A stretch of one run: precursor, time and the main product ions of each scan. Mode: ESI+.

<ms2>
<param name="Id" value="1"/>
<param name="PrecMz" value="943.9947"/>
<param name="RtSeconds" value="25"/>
<masses>159.026 175.024 176.066 210.051 429.146 706.279 709.962 792.878 812.883 814.997 943.987</masses>
<heights>75 151 163 93 66 63 74 57 63 53 1000</heights>
</ms2>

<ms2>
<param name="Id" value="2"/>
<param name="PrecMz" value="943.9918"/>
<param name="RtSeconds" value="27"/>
<masses>134.999 154.085 159.023 176.063 197.989 220.067 226.039 316.116 476.207 544.348 663.028 672.945 737.879 741.044 752.642 813.002 867.786 943.991</masses>
<heights>62 110 75 113 45 36 53 35 50 46 36 39 35 47 47 47 43 1000</heights>
</ms2>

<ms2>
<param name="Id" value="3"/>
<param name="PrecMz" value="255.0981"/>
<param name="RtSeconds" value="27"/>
<masses>121.040 133.908 136.060 137.047 139.050 140.052 170.061 208.995 213.926 216.056 230.936 234.067 234.948 236.949 236.991 237.089 237.977 255.097</masses>
<heights>198 70 106 184 526 69 50 77 50 114 51 94 195 72 59 60 53 1000</heights>
</ms2>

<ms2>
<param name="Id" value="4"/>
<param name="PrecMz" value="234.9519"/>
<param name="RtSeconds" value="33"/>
<masses>134.944 146.057 164.924 171.800 174.982 176.066 189.049 198.927 200.946 201.015 209.950 213.920 214.914 216.052 216.940 217.942 232.925 234.950</masses>
<heights>116 114 170 101 116 108 147 227 139 119 111 97 100 109 333 119 126 1000</heights>
</ms2>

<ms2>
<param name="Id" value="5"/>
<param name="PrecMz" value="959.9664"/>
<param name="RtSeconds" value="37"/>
<masses>210.053 762.538 778.203 959.962</masses>
<heights>42 25 26 1000</heights>
</ms2>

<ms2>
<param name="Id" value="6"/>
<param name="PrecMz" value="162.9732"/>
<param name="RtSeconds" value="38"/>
<masses>103.053 107.049 112.029 115.979 119.907 120.081 120.957 124.975 127.064 129.031 133.978 142.980 143.993 149.066 152.961 153.052 154.960 156.964</masses>
<heights>252 63 48 45 43 1000 43 68 42 43 45 59 48 91 43 43 48 68</heights>
</ms2>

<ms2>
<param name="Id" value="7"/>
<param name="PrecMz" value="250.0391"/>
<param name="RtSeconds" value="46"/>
<masses>136.063 167.920 178.057 182.939 186.118 190.917 192.921 192.957 194.904 194.948 198.930 211.918 212.922 216.941 222.044 234.953 240.055 250.037</masses>
<heights>118 91 157 65 59 62 66 64 79 59 223 66 146 250 210 1000 75 93</heights>
</ms2>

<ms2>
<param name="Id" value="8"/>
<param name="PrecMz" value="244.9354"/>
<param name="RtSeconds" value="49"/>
<masses>103.053 120.081 134.941 166.085 167.090 189.133 194.906 205.926 207.145 208.929 209.953 212.923 221.926 230.930 231.932 234.945 239.936 240.936</masses>
<heights>120 1000 101 387 107 115 87 89 111 124 89 105 132 229 98 111 124 103</heights>
</ms2>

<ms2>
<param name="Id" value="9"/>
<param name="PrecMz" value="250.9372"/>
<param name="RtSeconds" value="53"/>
<masses>72.954 140.920 140.960 186.990 194.905 198.930 200.945 203.935 207.982 212.918 216.941 220.939 222.922 232.925 234.952 234.985 237.128 239.934</masses>
<heights>50 47 51 46 60 324 70 61 70 91 286 55 46 70 1000 56 84 70</heights>
</ms2>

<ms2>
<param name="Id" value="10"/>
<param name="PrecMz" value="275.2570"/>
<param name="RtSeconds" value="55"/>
<masses>134.942 152.952 162.937 170.963 180.950 198.932 199.967 214.920 216.940 218.941 230.938 234.952 235.956 250.934 252.960 253.915 254.955 257.962</masses>
<heights>171 105 124 100 353 366 138 154 193 109 107 1000 108 145 182 108 112 130</heights>
</ms2>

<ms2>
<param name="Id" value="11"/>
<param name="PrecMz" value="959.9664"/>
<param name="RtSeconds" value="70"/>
<masses>228.759 737.347 804.107 901.987 957.983 959.963</masses>
<heights>18 17 22 11 11 1000</heights>
</ms2>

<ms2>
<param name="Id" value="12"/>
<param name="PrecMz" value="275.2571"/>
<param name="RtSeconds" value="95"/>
<masses>134.944 152.952 158.926 180.947 181.955 198.931 198.961 199.932 204.941 213.927 216.939 230.925 234.952 235.953 250.936 252.963 254.063 257.968</masses>
<heights>218 142 130 333 124 399 127 115 138 181 410 163 1000 190 131 249 119 147</heights>
</ms2>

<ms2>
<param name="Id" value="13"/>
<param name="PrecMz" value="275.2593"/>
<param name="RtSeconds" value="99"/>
<masses>140.956 152.948 162.938 180.947 198.928 199.924 212.914 213.922 216.942 218.936 221.929 230.929 232.928 234.951 235.952 252.961 253.958 257.967</masses>
<heights>95 107 130 313 361 87 93 141 310 95 157 91 147 1000 172 280 111 150</heights>
</ms2>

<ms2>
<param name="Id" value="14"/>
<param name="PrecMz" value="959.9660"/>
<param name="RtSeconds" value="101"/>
<masses>507.495 657.366 676.982 812.770 918.255 922.008 957.990 959.963</masses>
<heights>28 23 23 23 23 30 16 1000</heights>
</ms2>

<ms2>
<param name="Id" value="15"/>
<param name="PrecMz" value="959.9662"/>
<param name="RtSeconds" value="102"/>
<masses>732.775 807.127 958.001 959.963</masses>
<heights>23 22 17 1000</heights>
</ms2>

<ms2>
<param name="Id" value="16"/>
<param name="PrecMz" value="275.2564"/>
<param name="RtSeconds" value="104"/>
<masses>162.937 174.887 180.947 194.910 198.930 198.956 216.941 217.942 218.940 230.903 232.933 234.951 235.948 236.951 252.916 252.962 254.953 257.968</masses>
<heights>107 119 258 125 277 248 436 105 105 112 114 1000 185 115 104 237 107 220</heights>
</ms2>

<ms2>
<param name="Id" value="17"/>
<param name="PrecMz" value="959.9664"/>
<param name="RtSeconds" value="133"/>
<masses>136.073 492.042 589.131 696.446 959.963</masses>
<heights>25 26 28 24 1000</heights>
</ms2>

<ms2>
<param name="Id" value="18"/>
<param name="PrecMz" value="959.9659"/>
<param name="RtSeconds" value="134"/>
<masses>768.184 812.203 825.611 893.226 897.355 940.995 958.017 959.966</masses>
<heights>29 27 33 32 31 18 19 1000</heights>
</ms2>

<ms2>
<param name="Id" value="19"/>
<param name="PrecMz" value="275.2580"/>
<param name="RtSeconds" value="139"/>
<masses>134.943 152.949 180.948 195.909 198.928 198.960 214.919 216.941 217.941 230.932 232.926 234.953 235.951 236.945 250.953 252.963 256.920 258.965</masses>
<heights>178 95 147 97 206 130 96 443 101 100 143 1000 207 156 108 235 104 112</heights>
</ms2>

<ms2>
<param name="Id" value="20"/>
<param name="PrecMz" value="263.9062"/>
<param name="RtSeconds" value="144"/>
<masses>134.944 198.932 198.964 199.931 200.938 202.894 203.915 216.938 226.928 228.917 230.932 234.952 239.931 242.919 244.937 245.892 245.936 252.965</masses>
<heights>67 164 77 56 117 87 124 155 99 89 174 343 72 85 1000 62 62 57</heights>
</ms2>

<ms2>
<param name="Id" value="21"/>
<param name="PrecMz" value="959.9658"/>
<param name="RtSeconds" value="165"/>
<masses>395.480 670.318 716.175 957.970 959.962</masses>
<heights>37 24 33 29 1000</heights>
</ms2>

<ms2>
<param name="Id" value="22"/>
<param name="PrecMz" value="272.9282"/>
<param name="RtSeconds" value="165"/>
<masses>124.977 140.915 144.075 198.931 211.924 214.914 216.941 231.947 234.952 239.933 244.927 244.940 249.936 252.928 252.963 257.970 269.921 271.117</masses>
<heights>89 128 111 261 92 111 399 88 1000 109 103 102 164 132 209 105 129 96</heights>
</ms2>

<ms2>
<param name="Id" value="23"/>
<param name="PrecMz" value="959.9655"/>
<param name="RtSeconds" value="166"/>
<masses>397.468 789.951 811.653 835.727 843.662 921.980 959.964</masses>
<heights>26 28 25 29 26 20 1000</heights>
</ms2>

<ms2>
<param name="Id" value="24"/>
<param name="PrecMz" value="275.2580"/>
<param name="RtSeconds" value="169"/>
<masses>134.942 162.937 180.947 194.906 198.932 198.963 199.933 213.921 214.916 216.940 217.943 234.951 239.934 252.926 252.962 253.961 257.966 260.917</masses>
<heights>224 82 158 104 359 154 106 119 85 413 120 1000 151 141 101 200 132 123</heights>
</ms2>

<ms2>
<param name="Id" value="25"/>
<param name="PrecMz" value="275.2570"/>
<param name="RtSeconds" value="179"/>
<masses>134.941 152.960 158.924 169.935 180.949 198.930 213.921 216.941 230.929 232.930 234.951 235.949 248.946 250.935 252.928 252.961 257.966 272.931</masses>
<heights>61 71 66 120 70 192 61 344 65 91 1000 100 95 66 89 178 180 61</heights>
</ms2>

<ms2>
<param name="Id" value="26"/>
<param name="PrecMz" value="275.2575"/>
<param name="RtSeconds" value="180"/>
<masses>134.942 180.949 195.911 198.932 212.921 214.918 216.942 218.942 230.937 232.929 234.951 235.952 236.947 252.965 254.064 254.948 257.968 258.977</masses>
<heights>63 129 62 402 82 67 526 63 92 102 1000 146 139 327 65 72 78 98</heights>
</ms2>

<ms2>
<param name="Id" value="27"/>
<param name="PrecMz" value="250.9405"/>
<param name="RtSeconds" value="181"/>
<masses>145.947 158.065 158.920 165.922 173.926 194.908 194.943 198.928 199.926 200.946 209.954 212.919 216.941 230.930 234.951 235.942 238.915 239.930</masses>
<heights>66 74 69 64 66 127 65 213 109 152 67 110 347 164 1000 139 64 66</heights>
</ms2>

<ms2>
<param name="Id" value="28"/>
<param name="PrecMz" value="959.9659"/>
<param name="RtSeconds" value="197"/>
<masses>144.075 203.112 287.060 689.468 817.158 959.963</masses>
<heights>34 30 30 41 34 1000</heights>
</ms2>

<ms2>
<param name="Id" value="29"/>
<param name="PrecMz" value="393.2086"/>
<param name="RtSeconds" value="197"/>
<masses>252.926 270.934 273.125 290.903 325.351 336.871 338.916 350.866 355.235 368.877 370.199 375.683 377.905 384.145 387.909 388.942 391.159 393.207</masses>
<heights>75 76 78 92 115 149 85 94 83 92 78 77 111 83 77 81 95 1000</heights>
</ms2>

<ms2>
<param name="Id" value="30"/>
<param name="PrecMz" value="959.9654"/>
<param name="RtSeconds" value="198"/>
<masses>424.967 810.311 823.241 843.587 941.456 959.962</masses>
<heights>32 33 33 38 45 1000</heights>
</ms2>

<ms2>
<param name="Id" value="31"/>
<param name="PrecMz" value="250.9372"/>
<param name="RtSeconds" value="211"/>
<masses>134.944 138.961 158.923 172.966 175.925 182.942 184.965 191.940 194.907 198.928 200.946 214.919 216.942 217.935 221.927 230.931 232.932 234.952</masses>
<heights>286 106 111 133 181 119 102 178 161 322 268 176 482 114 124 189 111 1000</heights>
</ms2>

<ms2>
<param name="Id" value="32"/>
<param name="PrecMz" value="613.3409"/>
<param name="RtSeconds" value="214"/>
<masses>248.944 340.889 382.863 412.066 413.218 470.461 499.433 506.274 512.761 531.870 548.774 555.250 581.740 582.436 594.283 613.337</masses>
<heights>83 74 72 71 87 74 58 73 47 76 72 76 79 78 83 1000</heights>
</ms2>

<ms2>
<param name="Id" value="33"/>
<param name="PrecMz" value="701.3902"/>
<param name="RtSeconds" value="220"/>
<masses>401.231 464.859 536.305 566.802 701.392</masses>
<heights>85 92 73 54 1000</heights>
</ms2>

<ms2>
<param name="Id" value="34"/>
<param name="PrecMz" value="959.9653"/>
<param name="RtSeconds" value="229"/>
<masses>110.074 499.672 572.734 632.974 703.971 751.922 842.669 851.449 959.964</masses>
<heights>29 29 29 36 33 34 32 31 1000</heights>
</ms2>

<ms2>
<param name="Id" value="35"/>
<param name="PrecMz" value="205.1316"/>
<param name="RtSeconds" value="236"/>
<masses>88.954 120.952 133.961 138.965 146.971 156.975 160.936 174.984 178.121 179.125 179.947 182.978 183.953 184.969 188.101 192.957 200.948 205.132</masses>
<heights>47 59 51 86 84 98 49 109 513 104 46 48 75 103 49 71 79 1000</heights>
</ms2>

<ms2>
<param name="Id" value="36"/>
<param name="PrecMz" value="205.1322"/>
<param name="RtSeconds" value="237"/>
<masses>120.956 127.862 133.981 134.944 138.964 142.987 156.972 163.962 172.969 174.987 178.121 179.123 180.125 184.970 191.940 196.130 200.949 205.132</masses>
<heights>26 23 44 21 60 41 35 41 35 51 454 71 27 39 37 42 54 1000</heights>
</ms2>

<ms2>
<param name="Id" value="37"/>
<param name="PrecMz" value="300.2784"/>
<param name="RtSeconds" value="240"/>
<masses>103.072 140.144 171.126 194.907 209.151 212.921 230.928 239.245 243.912 248.940 251.928 257.250 258.255 263.733 266.189 275.200 298.255 300.278</masses>
<heights>111 583 123 156 160 160 144 116 109 125 127 201 165 119 107 120 134 1000</heights>
</ms2>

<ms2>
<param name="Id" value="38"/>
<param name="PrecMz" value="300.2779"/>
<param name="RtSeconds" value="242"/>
<masses>140.143 194.909 212.918 213.862 230.930 234.929 235.167 238.912 239.237 257.249 264.895 266.950 269.921 276.937 277.935 280.247 282.906 300.278</masses>
<heights>187 128 130 86 180 96 85 107 117 108 85 92 130 106 99 92 87 1000</heights>
</ms2>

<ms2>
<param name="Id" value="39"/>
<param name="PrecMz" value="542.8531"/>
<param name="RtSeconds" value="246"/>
<masses>369.878 392.839 429.839 442.481 447.857 453.953 454.934 480.482 489.487 498.492 498.996 499.485 500.466 507.498 508.004 510.007 516.502 541.235</masses>
<heights>78 74 122 80 109 98 77 228 225 1000 172 67 67 677 156 91 72 87</heights>
</ms2>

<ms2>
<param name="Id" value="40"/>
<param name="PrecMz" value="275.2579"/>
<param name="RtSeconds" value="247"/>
<masses>134.943 152.951 180.945 194.905 198.931 198.957 214.922 216.941 217.943 232.924 234.952 235.948 236.948 240.916 252.963 253.957 254.962 257.965</masses>
<heights>120 91 128 54 248 181 53 536 62 54 1000 82 133 51 270 70 84 249</heights>
</ms2>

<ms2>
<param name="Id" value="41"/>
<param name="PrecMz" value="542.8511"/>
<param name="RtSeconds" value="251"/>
<masses>392.833 412.838 413.081 428.855 446.862 454.926 464.871 480.480 480.970 489.492 498.494 498.996 499.500 499.988 507.497 508.006 508.501 510.008</masses>
<heights>104 100 102 219 145 171 102 352 109 212 1000 212 242 108 905 234 120 210</heights>
</ms2>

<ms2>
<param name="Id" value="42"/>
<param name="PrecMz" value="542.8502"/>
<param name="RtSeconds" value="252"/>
<masses>395.421 428.846 454.934 480.483 480.989 489.486 494.851 498.492 498.992 499.500 499.792 500.991 507.499 508.001 509.996 516.498 518.998 519.028</masses>
<heights>75 84 86 125 88 150 90 772 274 97 72 96 1000 129 76 93 147 150</heights>
</ms2>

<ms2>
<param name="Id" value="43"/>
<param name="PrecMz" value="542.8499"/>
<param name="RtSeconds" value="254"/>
<masses>332.865 374.824 392.822 428.851 433.295 433.938 464.875 480.478 489.485 498.492 498.659 498.996 499.492 507.496 507.994 508.486 510.003 519.513</masses>
<heights>106 110 115 146 116 119 278 167 223 765 154 187 197 1000 168 106 204 110</heights>
</ms2>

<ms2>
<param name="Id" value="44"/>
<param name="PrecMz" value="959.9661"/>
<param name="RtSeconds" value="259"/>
<masses>183.148 329.977 547.159 747.365 889.123 893.719 957.980 959.964</masses>
<heights>56 65 61 55 55 56 61 1000</heights>
</ms2>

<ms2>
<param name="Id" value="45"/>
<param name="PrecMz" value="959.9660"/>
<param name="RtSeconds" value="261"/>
<masses>115.100 136.071 211.157 630.699 841.572 923.097 959.962</masses>
<heights>40 39 40 41 39 37 1000</heights>
</ms2>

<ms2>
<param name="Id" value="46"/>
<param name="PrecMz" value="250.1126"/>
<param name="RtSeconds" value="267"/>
<masses>134.044 155.912 155.930 162.935 165.020 167.923 180.954 182.048 182.937 183.059 198.932 200.943 216.941 220.943 232.936 234.950 242.931 250.113</masses>
<heights>180 87 88 121 92 89 87 874 125 97 182 152 148 88 115 230 166 1000</heights>
</ms2>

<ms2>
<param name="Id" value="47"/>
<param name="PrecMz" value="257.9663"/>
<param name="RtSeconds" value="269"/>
<masses>140.924 158.928 171.917 186.917 192.903 198.927 199.924 200.916 216.939 229.084 232.932 234.950 235.951 236.946 248.940 252.953 253.951 257.966</masses>
<heights>104 193 92 124 131 288 136 118 181 106 149 1000 181 300 132 274 118 251</heights>
</ms2>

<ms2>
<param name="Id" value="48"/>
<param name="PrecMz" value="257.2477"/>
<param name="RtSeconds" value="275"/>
<masses>124.970 134.942 194.911 198.930 200.927 212.915 214.916 216.938 218.937 227.084 230.928 234.951 235.950 236.949 248.943 250.936 252.954 257.246</masses>
<heights>107 169 170 201 126 166 190 297 173 147 128 1000 206 209 109 108 181 155</heights>
</ms2>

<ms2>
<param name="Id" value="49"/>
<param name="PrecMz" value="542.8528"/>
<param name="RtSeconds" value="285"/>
<masses>374.832 410.836 428.847 430.852 446.862 464.871 480.486 480.981 482.884 489.483 489.979 498.493 498.985 507.496 507.996 508.500 509.998 519.002</masses>
<heights>90 99 88 128 197 235 109 95 116 174 111 798 155 1000 128 209 141 89</heights>
</ms2>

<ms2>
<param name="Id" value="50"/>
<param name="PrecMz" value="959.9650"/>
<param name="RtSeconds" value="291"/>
<masses>760.925 854.417 959.961</masses>
<heights>52 54 1000</heights>
</ms2>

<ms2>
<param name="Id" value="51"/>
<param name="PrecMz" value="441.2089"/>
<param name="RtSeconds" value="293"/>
<masses>136.122 233.093 235.167 315.364 319.936 340.845 344.870 374.859 381.833 382.867 396.885 398.882 403.845 414.902 418.879 428.855 439.228 441.208</masses>
<heights>59 59 50 59 64 59 60 61 66 73 56 47 60 69 60 51 58 1000</heights>
</ms2>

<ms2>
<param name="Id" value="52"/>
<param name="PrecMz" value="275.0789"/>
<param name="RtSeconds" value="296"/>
<masses>134.946 143.004 152.955 180.944 198.933 198.959 216.941 217.943 230.931 231.928 232.935 234.952 235.949 239.951 252.964 257.968 260.919 275.075</masses>
<heights>124 107 128 181 404 132 364 150 104 113 146 1000 168 96 387 207 116 100</heights>
</ms2>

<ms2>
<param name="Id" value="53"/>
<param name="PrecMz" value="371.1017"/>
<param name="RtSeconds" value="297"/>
<masses>113.060 114.066 116.068 143.000 172.058 180.949 273.860 275.083 300.889 329.890 333.887 337.874 341.236 341.848 343.104 354.890 369.131 371.102</masses>
<heights>189 83 108 150 74 69 78 93 69 69 76 95 113 74 94 107 106 1000</heights>
</ms2>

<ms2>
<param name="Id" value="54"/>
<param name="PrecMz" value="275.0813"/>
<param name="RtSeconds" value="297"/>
<masses>152.952 162.937 170.962 178.918 180.921 180.945 194.904 198.930 199.927 216.941 218.935 232.932 234.952 235.950 236.948 252.966 254.963 257.968</masses>
<heights>115 154 91 94 106 228 85 593 111 548 123 220 1000 118 172 394 87 358</heights>
</ms2>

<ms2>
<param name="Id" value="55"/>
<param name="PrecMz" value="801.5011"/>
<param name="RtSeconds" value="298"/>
<masses>120.081 129.103 159.094 227.179 261.158 298.156 315.182 340.246 374.242 389.240 413.249 417.240 502.335 575.338 603.342 615.420 688.425 801.502</masses>
<heights>108 173 210 136 303 248 248 97 227 103 102 89 119 116 92 87 94 1000</heights>
</ms2>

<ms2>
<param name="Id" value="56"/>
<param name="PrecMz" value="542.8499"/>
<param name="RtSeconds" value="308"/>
<masses>361.375 410.835 424.988 428.846 446.860 454.933 464.880 480.480 489.485 498.491 498.999 500.484 507.498 507.998 509.497 510.002 516.502 519.003</masses>
<heights>66 87 66 86 115 77 113 128 198 942 221 162 1000 333 87 100 69 160</heights>
</ms2>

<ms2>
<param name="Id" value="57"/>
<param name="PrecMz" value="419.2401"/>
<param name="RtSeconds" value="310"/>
<masses>242.929 273.852 295.866 313.201 319.374 319.891 331.000 331.208 332.921 336.880 350.880 356.218 356.880 371.837 376.389 403.381 413.865 419.238</masses>
<heights>79 80 72 98 77 67 71 97 73 75 160 83 108 75 71 77 69 1000</heights>
</ms2>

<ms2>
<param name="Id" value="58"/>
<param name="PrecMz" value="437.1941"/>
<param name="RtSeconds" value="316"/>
<masses>212.921 323.882 332.858 336.915 350.872 361.284 364.320 368.895 369.888 377.189 378.869 386.896 395.192 396.879 399.854 414.896 415.880 437.193</masses>
<heights>70 47 53 58 51 48 48 59 67 76 135 61 65 114 48 77 65 1000</heights>
</ms2>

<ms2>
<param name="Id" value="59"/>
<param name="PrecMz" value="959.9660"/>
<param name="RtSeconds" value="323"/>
<masses>799.329 959.960</masses>
<heights>31 1000</heights>
</ms2>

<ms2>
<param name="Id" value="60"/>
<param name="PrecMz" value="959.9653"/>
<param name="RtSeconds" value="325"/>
<masses>135.001 187.107 312.960 437.193 920.598 959.958</masses>
<heights>68 59 57 44 48 1000</heights>
</ms2>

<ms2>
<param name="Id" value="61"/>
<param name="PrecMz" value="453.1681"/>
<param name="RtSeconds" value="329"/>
<masses>195.070 285.278 297.898 341.239 342.236 342.867 345.882 359.239 368.875 369.900 388.886 412.313 413.359 414.859 434.859 450.957 451.276 453.167</masses>
<heights>26 34 27 42 34 27 34 59 29 31 35 27 27 33 28 28 30 1000</heights>
</ms2>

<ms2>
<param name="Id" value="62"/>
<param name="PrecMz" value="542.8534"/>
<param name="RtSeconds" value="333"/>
<masses>130.159 325.064 411.847 428.850 437.200 438.195 451.487 488.743 489.487 498.491 498.992 501.490 507.494 508.000 509.500 510.001 516.501 519.006</masses>
<heights>123 87 107 371 196 163 137 94 138 570 123 86 1000 472 144 224 225 122</heights>
</ms2>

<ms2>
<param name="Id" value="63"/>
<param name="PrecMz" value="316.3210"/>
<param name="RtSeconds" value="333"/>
<masses>119.864 120.100 134.940 204.876 223.891 232.932 242.284 249.896 258.906 267.914 276.916 281.915 282.910 290.900 295.904 296.873 303.225 316.320</masses>
<heights>68 187 94 65 75 68 157 70 112 79 108 74 69 152 89 67 70 1000</heights>
</ms2>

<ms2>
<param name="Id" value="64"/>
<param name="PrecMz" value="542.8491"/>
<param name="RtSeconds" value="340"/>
<masses>350.771 410.848 428.853 433.952 446.865 464.854 480.486 482.884 489.489 498.491 498.991 499.493 500.987 507.495 507.998 508.500 509.988 511.007</masses>
<heights>71 102 84 83 76 157 158 99 79 1000 212 109 107 687 284 87 124 104</heights>
</ms2>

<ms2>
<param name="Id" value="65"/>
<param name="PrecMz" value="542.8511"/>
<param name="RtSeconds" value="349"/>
<masses>392.829 410.850 419.853 446.863 464.870 474.819 480.488 481.005 484.155 489.481 489.985 493.158 498.492 498.998 507.498 508.006 509.508 510.003</masses>
<heights>96 201 94 108 108 92 236 172 96 200 140 156 785 228 1000 157 201 119</heights>
</ms2>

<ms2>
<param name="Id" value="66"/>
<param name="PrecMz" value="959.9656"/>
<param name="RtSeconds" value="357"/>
<masses>668.631 957.992 959.965</masses>
<heights>39 43 1000</heights>
</ms2>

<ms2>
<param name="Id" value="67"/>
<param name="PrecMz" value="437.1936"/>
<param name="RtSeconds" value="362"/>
<masses>228.873 260.927 275.880 302.834 303.119 314.852 332.878 336.169 336.914 342.851 350.875 360.866 368.888 378.867 379.863 388.844 396.875 437.194</masses>
<heights>69 78 70 89 84 111 93 79 71 117 93 113 293 214 91 73 132 1000</heights>
</ms2>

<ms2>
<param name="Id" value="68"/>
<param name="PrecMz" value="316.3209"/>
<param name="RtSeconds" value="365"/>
<masses>106.083 140.149 176.902 214.903 231.895 249.907 258.909 261.917 267.915 269.922 272.297 281.918 285.942 288.892 291.243 293.908 307.880 316.322</masses>
<heights>113 81 93 73 68 62 93 68 129 89 62 75 91 69 68 69 79 1000</heights>
</ms2>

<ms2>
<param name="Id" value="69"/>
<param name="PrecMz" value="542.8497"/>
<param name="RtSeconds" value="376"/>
<masses>150.973 351.877 395.480 428.846 464.872 465.875 480.485 481.004 489.481 498.491 498.988 499.983 507.498 507.998 508.479 509.996 516.501 519.003</masses>
<heights>127 107 122 175 163 114 247 149 190 1000 155 106 680 145 98 148 161 98</heights>
</ms2>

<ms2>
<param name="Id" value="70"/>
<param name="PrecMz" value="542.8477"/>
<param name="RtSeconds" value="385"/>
<masses>372.801 429.841 446.865 464.873 480.480 489.484 498.492 498.997 499.101 500.493 502.596 507.497 508.001 509.993 510.087 516.498 519.001 520.025</masses>
<heights>90 86 200 136 297 141 727 164 102 86 93 1000 205 231 89 110 90 99</heights>
</ms2>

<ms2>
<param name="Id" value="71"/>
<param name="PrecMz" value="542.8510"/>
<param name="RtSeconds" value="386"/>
<masses>168.978 175.991 350.863 428.850 451.489 454.917 458.363 465.866 480.478 489.475 498.490 498.993 507.494 508.001 508.491 510.492 518.109 520.265</masses>
<heights>117 91 132 127 144 88 89 122 356 277 1000 218 822 397 185 110 86 102</heights>
</ms2>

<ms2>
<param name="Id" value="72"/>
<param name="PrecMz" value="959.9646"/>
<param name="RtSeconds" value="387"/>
<masses>573.048 802.594 921.995 959.965</masses>
<heights>42 44 47 1000</heights>
</ms2>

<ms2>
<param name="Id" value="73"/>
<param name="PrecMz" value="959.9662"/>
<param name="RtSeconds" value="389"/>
<masses>371.167 728.727 766.158 852.989 856.652 863.606 959.970</masses>
<heights>30 39 36 41 35 27 1000</heights>
</ms2>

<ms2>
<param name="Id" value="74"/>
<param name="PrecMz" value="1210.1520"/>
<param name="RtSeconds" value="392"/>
<masses>177.031 289.154 290.157 307.165 308.152 943.982 944.971 1064.080 1158.070</masses>
<heights>74 1000 206 117 73 61 54 74 63</heights>
</ms2>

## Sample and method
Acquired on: maXis
Preparation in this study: Tooth scrapings extracted with 2:1:1 methanol-acetonitrile-water, sonicated, dried, redissolved in 80% methanol; UPLC Kinetex C18, maXis Q-TOF, positive ESI, m/z 50-2000, data-dependent MS/MS.
Method: C18 reversed-phase UPLC, maXis Q-TOF, positive ESI
Clinical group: chronic periodontitis
Time: month 3 (visit 3)
Data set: Periodontitis
